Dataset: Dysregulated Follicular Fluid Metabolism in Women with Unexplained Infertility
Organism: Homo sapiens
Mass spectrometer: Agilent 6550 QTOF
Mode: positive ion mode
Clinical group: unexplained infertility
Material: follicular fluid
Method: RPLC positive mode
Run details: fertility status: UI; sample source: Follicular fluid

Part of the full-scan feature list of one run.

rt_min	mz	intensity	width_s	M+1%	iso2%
2.69	276.116	2.1e3	19	-	-
2.69	199.143	2.0e3	19	-	-
2.69	230.174	2.0e3	27	-	-
2.69	115.086	1.5e3	33	-	-
2.69	251.159	1.3e3	37	-	-
2.69	174.040	1.0e3	40	-	-
2.69	222.079	9.3e2	29	-	-
2.69	259.165	6.3e2	29	-	-
2.69	179.030	5.9e2	58	-	-
2.75	275.109	1.6e4	21	-	-
2.75	201.072	1.3e4	24	-	-
2.75	167.080	1.1e4	29	-	-
2.75	100.112	1.6e3	22	-	-
2.75	221.122	1.0e3	60	-	-
2.81	109.028	4.7e3	22	-	-
2.81	252.117	4.7e3	63	-	-
2.81	230.138	4.6e3	33	23	-
2.81	145.049	3.8e3	14	-	-
2.81	298.163	1.7e3	63	-	-
2.81	127.036	1.4e3	32	-	-
2.81	282.130	1.2e3	26	-	-
2.81	299.151	9.3e2	37	-	-
2.81	190.085	8.4e2	18	-	-
2.81	115.038	7.1e2	25	-	-
2.81	185.041	6.7e2	19	-	-
2.89	105.069	1.0e4	32	15	-
2.89	202.142	7.8e3	26	17	-
2.89	291.140	3.6e3	25	-	-
2.89	169.131	2.7e3	22	-	-
2.89	321.093	2.2e3	32	-	-
2.89	213.085	1.8e3	22	-	-
2.89	237.112	1.7e3	55	-	-
2.89	316.173	1.7e3	58	-	-
2.89	101.060	1.6e3	32	-	-
2.89	133.065	1.6e3	27	-	-
2.89	371.237	1.4e3	18	-	-
2.89	262.163	1.3e3	55	-	-
2.89	271.162	1.3e3	54	-	-
2.89	264.177	1.3e3	25	-	-
2.89	249.056	1.3e3	22	-	-
